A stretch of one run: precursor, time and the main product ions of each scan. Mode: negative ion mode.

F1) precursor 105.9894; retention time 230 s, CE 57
TRACE (up to 10%): 54.7148; 85.9946 | MINOR (10 to 30%): 105.9894 | DOMINANT (over 70%): 59.9964

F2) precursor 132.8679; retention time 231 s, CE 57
TRACE (up to 10%): 50.8793; 53.4749; 66.2907; 100.3772 | DOMINANT (over 70%): 132.8679

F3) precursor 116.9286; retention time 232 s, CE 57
TRACE (up to 10%): 100.9262 | MINOR (10 to 30%): 99.0090; 99.9258 | MAJOR (30 to 70%): 116.9286 | DOMINANT (over 70%): 73.0295

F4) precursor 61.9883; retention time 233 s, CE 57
DOMINANT (over 70%): 61.9883

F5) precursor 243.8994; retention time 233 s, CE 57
TRACE (up to 10%): 89.9257; 99.9258; 103.9202; 151.9139; 159.8602 | MINOR (10 to 30%): 197.9070 | MAJOR (30 to 70%): 243.8998 | DOMINANT (over 70%): 61.9883

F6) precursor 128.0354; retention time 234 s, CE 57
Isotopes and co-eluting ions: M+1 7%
TRACE (up to 10%): 56.4947 | DOMINANT (over 70%): 128.0352

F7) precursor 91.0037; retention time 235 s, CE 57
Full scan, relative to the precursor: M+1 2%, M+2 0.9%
DOMINANT (over 70%): 82.1966

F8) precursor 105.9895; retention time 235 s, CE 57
TRACE (up to 10%): 56.6339; 63.6426; 68.3233; 72.2779; 94.8588 | MINOR (10 to 30%): 105.9891 | DOMINANT (over 70%): 59.9964

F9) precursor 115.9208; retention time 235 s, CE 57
MINOR (10 to 30%): 89.0145; 115.9207 | MAJOR (30 to 70%): 72.0455; 98.0250 | DOMINANT (over 70%): 73.0295; 99.9259

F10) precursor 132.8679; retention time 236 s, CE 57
TRACE (up to 10%): 61.8456; 62.0144; 67.0466; 73.8270; 75.8002 | DOMINANT (over 70%): 132.8679

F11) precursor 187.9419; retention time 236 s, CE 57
TRACE (up to 10%): 103.9202; 115.9207; 116.9285; 144.9594; 159.9114; 160.8794 | MINOR (10 to 30%): 99.9259 | MAJOR (30 to 70%): 61.9883; 141.8681 | DOMINANT (over 70%): 159.8788

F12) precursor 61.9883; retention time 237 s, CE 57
DOMINANT (over 70%): 61.9883

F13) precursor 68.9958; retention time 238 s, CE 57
TRACE (up to 10%): 64.0470 | DOMINANT (over 70%): 68.9958

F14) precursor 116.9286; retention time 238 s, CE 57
TRACE (up to 10%): 99.0091; 100.9256 | DOMINANT (over 70%): 73.0295; 99.9259; 116.9285

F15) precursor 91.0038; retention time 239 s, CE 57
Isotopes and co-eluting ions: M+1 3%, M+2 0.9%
DOMINANT (over 70%): 52.5638; 65.1438; 79.8483; 87.0419

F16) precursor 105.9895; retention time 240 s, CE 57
TRACE (up to 10%): 53.2010; 56.1392; 79.2413 | MINOR (10 to 30%): 105.9895 | DOMINANT (over 70%): 59.9964

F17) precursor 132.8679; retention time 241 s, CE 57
TRACE (up to 10%): 90.9201; 108.7514; 125.4332 | DOMINANT (over 70%): 132.8678

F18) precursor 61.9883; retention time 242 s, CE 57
DOMINANT (over 70%): 61.9883

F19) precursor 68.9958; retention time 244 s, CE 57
TRACE (up to 10%): 58.0141 | DOMINANT (over 70%): 68.9958

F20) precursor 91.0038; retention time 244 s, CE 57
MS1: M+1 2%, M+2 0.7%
DOMINANT (over 70%): 53.1008; 55.0119

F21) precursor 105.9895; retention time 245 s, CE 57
TRACE (up to 10%): 52.3550; 56.8302 | MINOR (10 to 30%): 105.9894 | DOMINANT (over 70%): 59.9964

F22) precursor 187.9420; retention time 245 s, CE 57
TRACE (up to 10%): 80.9168; 103.9203; 115.9209; 116.9286; 144.9592; 159.9104 | MINOR (10 to 30%): 99.9259 | MAJOR (30 to 70%): 61.9883; 141.8682 | DOMINANT (over 70%): 159.8789

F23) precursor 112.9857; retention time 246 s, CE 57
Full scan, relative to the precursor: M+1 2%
TRACE (up to 10%): 112.9853 | DOMINANT (over 70%): 68.9958

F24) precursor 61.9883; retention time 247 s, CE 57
DOMINANT (over 70%): 61.9883

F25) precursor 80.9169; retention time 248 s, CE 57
DOMINANT (over 70%): 80.9168

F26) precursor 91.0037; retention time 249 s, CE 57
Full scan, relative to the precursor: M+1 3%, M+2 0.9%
DOMINANT (over 70%): 52.1103; 79.0703

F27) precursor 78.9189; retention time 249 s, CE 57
DOMINANT (over 70%): 78.9189

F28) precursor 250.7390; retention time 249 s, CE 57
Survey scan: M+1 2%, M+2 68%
TRACE (up to 10%): 75.9863 | MAJOR (30 to 70%): 80.9169 | DOMINANT (over 70%): 78.9189; 250.7391

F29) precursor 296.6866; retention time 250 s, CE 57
TRACE (up to 10%): 78.9590; 219.0666 | MAJOR (30 to 70%): 78.9189 | DOMINANT (over 70%): 80.9169; 296.6865

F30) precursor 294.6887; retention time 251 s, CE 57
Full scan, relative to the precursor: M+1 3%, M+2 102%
MAJOR (30 to 70%): 80.9169 | DOMINANT (over 70%): 78.9189; 294.6886

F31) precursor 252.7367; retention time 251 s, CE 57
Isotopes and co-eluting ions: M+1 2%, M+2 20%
TRACE (up to 10%): 103.9200; 220.7848 | MINOR (10 to 30%): 78.9189 | DOMINANT (over 70%): 80.9169; 252.7369

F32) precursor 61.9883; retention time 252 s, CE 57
DOMINANT (over 70%): 61.9883

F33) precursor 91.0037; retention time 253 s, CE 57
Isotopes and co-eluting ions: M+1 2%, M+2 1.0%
DOMINANT (over 70%): 51.7789; 66.7096; 79.9095; 83.9154

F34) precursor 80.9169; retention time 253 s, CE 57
DOMINANT (over 70%): 80.9168

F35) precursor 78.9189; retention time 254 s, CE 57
DOMINANT (over 70%): 78.9189

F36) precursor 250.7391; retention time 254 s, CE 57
MAJOR (30 to 70%): 78.9189; 80.9169 | DOMINANT (over 70%): 250.7392

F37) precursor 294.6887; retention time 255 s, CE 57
TRACE (up to 10%): 219.0312 | MAJOR (30 to 70%): 80.9169 | DOMINANT (over 70%): 78.9189; 294.6886

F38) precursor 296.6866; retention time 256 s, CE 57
TRACE (up to 10%): 78.9590 | MAJOR (30 to 70%): 78.9189 | DOMINANT (over 70%): 80.9169; 296.6866

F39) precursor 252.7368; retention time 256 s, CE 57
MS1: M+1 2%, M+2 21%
TRACE (up to 10%): 61.9884; 103.9204; 220.7745 | MINOR (10 to 30%): 78.9189 | DOMINANT (over 70%): 80.9169; 252.7369

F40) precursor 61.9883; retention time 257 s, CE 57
DOMINANT (over 70%): 61.9883

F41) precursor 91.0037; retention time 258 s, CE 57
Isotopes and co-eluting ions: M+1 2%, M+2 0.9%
DOMINANT (over 70%): 53.5908; 83.9851

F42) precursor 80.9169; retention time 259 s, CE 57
DOMINANT (over 70%): 80.9169

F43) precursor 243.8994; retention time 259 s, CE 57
TRACE (up to 10%): 80.9169; 103.9203; 119.9237; 151.9143; 162.8387; 187.8594; 199.8471 | MINOR (10 to 30%): 197.9066 | MAJOR (30 to 70%): 243.8997 | DOMINANT (over 70%): 61.9883

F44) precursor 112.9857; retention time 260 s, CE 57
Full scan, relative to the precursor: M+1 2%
TRACE (up to 10%): 112.9855 | DOMINANT (over 70%): 68.9958

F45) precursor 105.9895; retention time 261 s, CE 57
TRACE (up to 10%): 51.5324; 66.6137; 68.7529; 88.1424; 101.0566; 105.9894 | DOMINANT (over 70%): 59.9964

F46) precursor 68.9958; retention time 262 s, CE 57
DOMINANT (over 70%): 68.9958

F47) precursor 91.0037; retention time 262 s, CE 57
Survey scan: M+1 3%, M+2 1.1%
DOMINANT (over 70%): 63.8438

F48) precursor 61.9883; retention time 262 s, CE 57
DOMINANT (over 70%): 61.9883

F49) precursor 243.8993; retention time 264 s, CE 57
TRACE (up to 10%): 89.9257; 103.9203; 105.9249; 119.9236; 151.9140; 215.9207 | MINOR (10 to 30%): 197.9067 | MAJOR (30 to 70%): 243.8996 | DOMINANT (over 70%): 61.9883

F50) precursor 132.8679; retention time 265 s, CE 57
TRACE (up to 10%): 62.0890; 103.8968; 104.9079 | DOMINANT (over 70%): 132.8680

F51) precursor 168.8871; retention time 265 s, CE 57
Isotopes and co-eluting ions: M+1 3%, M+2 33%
TRACE (up to 10%): 122.8701; 122.9228 | MINOR (10 to 30%): 61.9883 | DOMINANT (over 70%): 122.8942

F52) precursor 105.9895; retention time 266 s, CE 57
TRACE (up to 10%): 99.0353 | MINOR (10 to 30%): 105.9894 | DOMINANT (over 70%): 59.9964

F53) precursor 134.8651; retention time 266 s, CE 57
TRACE (up to 10%): 63.9769 | DOMINANT (over 70%): 134.8654

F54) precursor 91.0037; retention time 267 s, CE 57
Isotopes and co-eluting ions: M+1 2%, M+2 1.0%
DOMINANT (over 70%): 64.2129; 67.5397

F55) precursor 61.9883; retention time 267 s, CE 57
DOMINANT (over 70%): 61.9883

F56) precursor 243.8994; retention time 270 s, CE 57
TRACE (up to 10%): 89.9259; 103.9203; 151.9137; 215.9201 | MINOR (10 to 30%): 197.9067 | MAJOR (30 to 70%): 243.8996 | DOMINANT (over 70%): 61.9883

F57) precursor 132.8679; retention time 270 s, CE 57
TRACE (up to 10%): 70.9370 | DOMINANT (over 70%): 132.8679

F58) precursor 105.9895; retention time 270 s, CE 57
TRACE (up to 10%): 66.8328; 76.3353; 86.3708; 101.7055; 103.2539; 105.9891 | DOMINANT (over 70%): 59.9964

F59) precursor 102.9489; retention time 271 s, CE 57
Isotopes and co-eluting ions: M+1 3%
MAJOR (30 to 70%): 56.6059; 63.3535 | DOMINANT (over 70%): 87.9250

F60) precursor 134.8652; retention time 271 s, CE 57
TRACE (up to 10%): 92.0254; 107.0363 | DOMINANT (over 70%): 134.8654

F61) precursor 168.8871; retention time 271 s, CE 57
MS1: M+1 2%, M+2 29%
TRACE (up to 10%): 122.8672; 122.9155; 123.8948 | MINOR (10 to 30%): 61.9883 | DOMINANT (over 70%): 122.8942

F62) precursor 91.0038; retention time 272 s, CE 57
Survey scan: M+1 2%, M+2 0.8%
DOMINANT (over 70%): 83.9909

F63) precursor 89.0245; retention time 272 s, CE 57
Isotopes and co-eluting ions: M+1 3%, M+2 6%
TRACE (up to 10%): 73.2724 | DOMINANT (over 70%): 89.0245

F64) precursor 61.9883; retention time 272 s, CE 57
DOMINANT (over 70%): 61.9883

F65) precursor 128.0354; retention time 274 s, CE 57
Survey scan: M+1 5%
TRACE (up to 10%): 78.0489 | DOMINANT (over 70%): 128.0354

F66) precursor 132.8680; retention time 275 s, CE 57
TRACE (up to 10%): 94.9648 | DOMINANT (over 70%): 132.8680

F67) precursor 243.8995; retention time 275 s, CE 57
TRACE (up to 10%): 89.9257; 103.9202; 105.9247; 119.9232; 151.9131; 215.9203; 222.8722 | MINOR (10 to 30%): 197.9066 | MAJOR (30 to 70%): 243.8995 | DOMINANT (over 70%): 61.9883

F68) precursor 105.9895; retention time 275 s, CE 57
TRACE (up to 10%): 71.7366; 96.6044 | MINOR (10 to 30%): 105.9895 | DOMINANT (over 70%): 59.9964

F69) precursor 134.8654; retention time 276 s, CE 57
TRACE (up to 10%): 134.0469; 134.8350; 134.8896 | DOMINANT (over 70%): 134.8654

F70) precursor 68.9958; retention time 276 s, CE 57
DOMINANT (over 70%): 68.9958

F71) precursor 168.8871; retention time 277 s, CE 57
TRACE (up to 10%): 122.8675; 122.9154 | MINOR (10 to 30%): 61.9883 | DOMINANT (over 70%): 122.8942

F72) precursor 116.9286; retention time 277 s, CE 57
TRACE (up to 10%): 54.0687; 99.0088 | DOMINANT (over 70%): 73.0295; 99.9258; 116.9286

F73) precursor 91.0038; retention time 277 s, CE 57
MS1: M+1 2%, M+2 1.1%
MAJOR (30 to 70%): 72.0193 | DOMINANT (over 70%): 50.0581; 57.9092; 59.9172; 61.0652; 64.9204; 74.0645; 77.8870; 84.9296

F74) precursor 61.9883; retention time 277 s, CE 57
DOMINANT (over 70%): 61.9883

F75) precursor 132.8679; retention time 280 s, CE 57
TRACE (up to 10%): 56.0088; 122.9513 | DOMINANT (over 70%): 132.8679

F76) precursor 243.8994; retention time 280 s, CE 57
TRACE (up to 10%): 89.9256; 103.9199; 105.9247; 119.9234; 151.9137; 215.9202 | MINOR (10 to 30%): 197.9065 | MAJOR (30 to 70%): 243.8997 | DOMINANT (over 70%): 61.9883

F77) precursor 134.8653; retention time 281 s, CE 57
TRACE (up to 10%): 89.8634; 95.0306 | DOMINANT (over 70%): 134.8654

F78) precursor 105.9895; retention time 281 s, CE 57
TRACE (up to 10%): 51.8237; 59.2825; 87.5221 | MINOR (10 to 30%): 105.9897 | DOMINANT (over 70%): 59.9964

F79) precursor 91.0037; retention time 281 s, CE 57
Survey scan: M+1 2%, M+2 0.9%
DOMINANT (over 70%): 50.6457; 51.8819; 53.8039; 61.1560; 73.7694

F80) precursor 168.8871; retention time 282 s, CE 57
TRACE (up to 10%): 122.9200 | MINOR (10 to 30%): 61.9883 | DOMINANT (over 70%): 122.8942

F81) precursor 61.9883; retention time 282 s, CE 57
DOMINANT (over 70%): 61.9883

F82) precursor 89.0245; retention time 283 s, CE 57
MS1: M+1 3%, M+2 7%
DOMINANT (over 70%): 89.0245

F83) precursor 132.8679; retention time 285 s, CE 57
TRACE (up to 10%): 75.8963; 78.8908 | DOMINANT (over 70%): 132.8679

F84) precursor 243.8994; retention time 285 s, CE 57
TRACE (up to 10%): 89.9256; 103.9203; 105.9252; 119.9232; 151.9142; 215.9198 | MINOR (10 to 30%): 197.9064 | MAJOR (30 to 70%): 243.8995 | DOMINANT (over 70%): 61.9883

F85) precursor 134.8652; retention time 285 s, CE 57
TRACE (up to 10%): 83.9873; 92.0258; 104.9140 | DOMINANT (over 70%): 134.8654

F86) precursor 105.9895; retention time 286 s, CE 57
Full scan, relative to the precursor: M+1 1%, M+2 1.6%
TRACE (up to 10%): 57.3131; 99.8016 | MINOR (10 to 30%): 105.9897 | DOMINANT (over 70%): 59.9964

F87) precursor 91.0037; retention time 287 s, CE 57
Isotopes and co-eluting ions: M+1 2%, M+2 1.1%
DOMINANT (over 70%): 64.1059; 82.8829

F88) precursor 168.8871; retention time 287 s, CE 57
TRACE (up to 10%): 122.8719; 123.8946 | MINOR (10 to 30%): 61.9883 | DOMINANT (over 70%): 122.8942

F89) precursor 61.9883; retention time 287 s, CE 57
DOMINANT (over 70%): 61.9883

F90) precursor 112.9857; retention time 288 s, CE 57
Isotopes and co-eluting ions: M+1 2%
TRACE (up to 10%): 112.9857 | DOMINANT (over 70%): 68.9958

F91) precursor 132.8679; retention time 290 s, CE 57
TRACE (up to 10%): 132.8436; 132.8991; 133.0516; 133.0662 | DOMINANT (over 70%): 132.8679

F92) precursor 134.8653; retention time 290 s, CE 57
TRACE (up to 10%): 91.9208; 92.0256 | DOMINANT (over 70%): 134.8654

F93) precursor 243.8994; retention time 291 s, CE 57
TRACE (up to 10%): 89.9256; 103.9203; 105.9248; 119.9238; 147.0348; 151.9146; 215.9210 | MINOR (10 to 30%): 197.9064 | MAJOR (30 to 70%): 243.8997 | DOMINANT (over 70%): 61.9883

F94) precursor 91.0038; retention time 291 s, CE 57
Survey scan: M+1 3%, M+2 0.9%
DOMINANT (over 70%): 70.4816

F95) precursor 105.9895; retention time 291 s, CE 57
TRACE (up to 10%): 63.5966; 105.9897 | DOMINANT (over 70%): 59.9964

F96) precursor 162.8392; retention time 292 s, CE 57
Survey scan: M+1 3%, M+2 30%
TRACE (up to 10%): 65.9198; 89.9260 | MINOR (10 to 30%): 61.9883 | DOMINANT (over 70%): 162.8392

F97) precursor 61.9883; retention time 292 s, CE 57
DOMINANT (over 70%): 61.9883

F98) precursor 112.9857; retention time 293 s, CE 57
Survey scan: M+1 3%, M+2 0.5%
TRACE (up to 10%): 112.9858 | DOMINANT (over 70%): 68.9958

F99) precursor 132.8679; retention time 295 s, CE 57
TRACE (up to 10%): 81.9174; 83.9896; 123.9926 | DOMINANT (over 70%): 132.8679

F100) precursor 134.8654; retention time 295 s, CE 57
TRACE (up to 10%): 56.9421 | DOMINANT (over 70%): 134.8654

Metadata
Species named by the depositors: Eggerthella lenta
MS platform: Thermo Q Exactive HF hybrid Orbitrap
Run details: time point: TP4; arg group: HR; strain: c; time: 56; chromatography: HILIC; ACQUITY UPLC BEH Amide (150 x 2.1mm,1.7um); material: Bacterial culture supernatant
Dataset: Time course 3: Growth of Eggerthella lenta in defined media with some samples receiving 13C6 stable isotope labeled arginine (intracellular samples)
